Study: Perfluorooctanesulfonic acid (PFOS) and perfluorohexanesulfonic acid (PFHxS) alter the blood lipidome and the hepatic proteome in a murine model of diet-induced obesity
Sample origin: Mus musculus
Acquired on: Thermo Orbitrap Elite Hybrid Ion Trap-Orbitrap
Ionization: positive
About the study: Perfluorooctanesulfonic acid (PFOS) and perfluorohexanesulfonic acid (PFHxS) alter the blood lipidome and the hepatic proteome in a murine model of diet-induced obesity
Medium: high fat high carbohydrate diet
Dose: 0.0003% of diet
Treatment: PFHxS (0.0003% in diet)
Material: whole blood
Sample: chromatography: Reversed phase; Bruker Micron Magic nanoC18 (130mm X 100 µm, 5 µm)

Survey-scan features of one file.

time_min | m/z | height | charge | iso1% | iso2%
48.83 | 1146.323 | 1.3e4 | - | - | -
48.83 | 1021.236 | 1.2e4 | - | - | -
48.83 | 1222.342 | 9.7e3 | 1 | 55 | -
48.83 | 1008.238 | 9.7e3 | 1 | 38 | -
48.83 | 850.248 | 8.1e3 | - | - | -
48.83 | 1220.342 | 7.0e3 | - | - | -
48.83 | 1299.315 | 6.7e3 | - | - | -
48.83 | 912.213 | 5.1e3 | 1 | 78 | -
48.83 | 433.065 | 4.2e3 | - | - | -
48.83 | 1062.229 | 3.6e3 | - | - | -
48.83 | 463.130 | 3.0e3 | - | - | -
48.83 | 646.204 | 2.8e3 | - | - | -
48.83 | 684.201 | 2.6e3 | - | - | -
48.89 | 945.196 | 7.1e3 | 1 | 42 | -
48.89 | 636.161 | 7.1e3 | - | - | -
48.89 | 587.161 | 6.4e3 | 1 | 37 | -
48.89 | 986.232 | 4.4e3 | - | - | -
48.89 | 691.136 | 3.3e3 | - | - | -
48.89 | 355.551 | 3.2e3 | - | - | -
48.89 | 354.758 | 3.1e3 | - | - | -
48.89 | 428.673 | 3.1e3 | - | - | -
48.89 | 509.098 | 3.1e3 | - | - | -
48.89 | 429.729 | 2.8e3 | - | - | -
48.89 | 429.671 | 2.6e3 | - | - | -
48.89 | 354.686 | 2.6e3 | - | - | -
48.89 | 354.668 | 2.5e3 | - | - | -
48.89 | 901.210 | 2.1e3 | - | - | -
48.97 | 652.175 | 5.6e3 | - | - | -
48.97 | 355.598 | 3.7e3 | - | - | -
49.04 | 355.409 | 1.9e3 | - | - | -
49.11 | 355.534 | 2.1e3 | - | - | -
49.39 | 607.172 | 7.3e3 | - | - | -
49.39 | 878.197 | 7.3e3 | - | - | -
49.39 | 625.198 | 7.0e3 | - | - | -
49.39 | 655.140 | 6.5e3 | - | - | -
49.39 | 1230.296 | 6.2e3 | - | - | -
49.39 | 626.197 | 5.4e3 | - | - | -
49.39 | 355.337 | 5.2e3 | - | - | -
49.39 | 476.039 | 5.0e3 | - | - | -
49.39 | 429.652 | 4.9e3 | - | - | -
49.39 | 638.214 | 4.3e3 | - | - | -
49.39 | 1296.360 | 4.1e3 | - | - | -
49.39 | 355.397 | 3.7e3 | - | - | -
49.39 | 411.133 | 3.7e3 | - | - | -
49.46 | 429.697 | 5.3e3 | - | - | -
49.46 | 355.319 | 4.9e3 | - | - | -
49.46 | 429.416 | 4.7e3 | - | - | -
49.46 | 429.583 | 3.7e3 | - | - | -
49.53 | 355.527 | 4.0e3 | - | - | -
49.53 | 429.604 | 3.8e3 | - | - | -
49.53 | 428.661 | 3.4e3 | - | - | -
49.60 | 494.049 | 5.5e3 | - | - | -
49.60 | 354.693 | 5.0e3 | - | - | -
49.60 | 354.820 | 4.5e3 | - | - | -
49.80 | 547.401 | 5.9e3 | - | - | -
49.87 | 368.389 | 1.2e4 | - | - | -
49.87 | 355.357 | 6.0e3 | - | - | -
49.87 | 354.725 | 4.9e3 | - | - | -
49.94 | 1333.344 | 1.2e4 | 1 | 109 | 90
49.94 | 460.987 | 5.9e3 | - | - | -
49.94 | 355.402 | 5.5e3 | - | - | -
50.01 | 533.414 | 1.1e4 | - | - | -
50.01 | 355.339 | 9.1e3 | - | - | -
50.01 | 473.023 | 6.0e3 | - | - | -
50.01 | 354.611 | 5.3e3 | - | - | -
50.06 | 670.155 | 1.2e4 | - | - | -
50.06 | 788.108 | 1.1e4 | - | - | -
50.06 | 457.120 | 1.0e4 | - | - | -
50.06 | 354.193 | 1.0e4 | - | - | -
50.06 | 631.188 | 9.3e3 | - | - | -
50.06 | 428.479 | 7.0e3 | - | - | -
50.13 | 715.088 | 1.3e4 | - | - | -
50.13 | 951.196 | 1.3e4 | - | - | -
50.13 | 428.739 | 1.3e4 | - | - | -
50.13 | 1169.275 | 1.2e4 | - | - | -
50.13 | 771.078 | 1.1e4 | - | - | -
50.13 | 634.648 | 1.1e4 | - | - | -
50.13 | 400.378 | 1.1e4 | - | - | -
50.13 | 1337.342 | 1.0e4 | - | - | -
50.13 | 355.462 | 1.0e4 | - | - | -
50.13 | 384.987 | 1.0e4 | - | - | -
50.19 | 608.988 | 1.3e4 | - | - | -
50.19 | 457.083 | 9.8e3 | - | - | -
50.25 | 896.224 | 9.7e3 | - | - | -
50.32 | 493.014 | 1.2e4 | - | - | -
50.32 | 699.057 | 1.1e4 | - | - | -
50.32 | 524.133 | 1.1e4 | - | - | -
50.32 | 485.114 | 1.0e4 | - | - | -
50.38 | 901.210 | 1.2e4 | - | - | -
50.38 | 452.076 | 1.1e4 | - | - | -
50.38 | 535.969 | 9.8e3 | - | - | -
50.45 | 811.196 | 1.3e4 | - | - | -
50.45 | 569.206 | 1.1e4 | - | - | -
50.45 | 1295.363 | 1.1e4 | - | - | -
50.45 | 555.190 | 1.1e4 | - | - | -
50.45 | 1156.399 | 1.0e4 | - | - | -
50.45 | 737.179 | 9.8e3 | - | - | -
50.64 | 360.063 | 7.8e3 | - | - | -
50.64 | 457.120 | 6.3e3 | - | - | -
50.64 | 414.063 | 5.8e3 | - | - | -
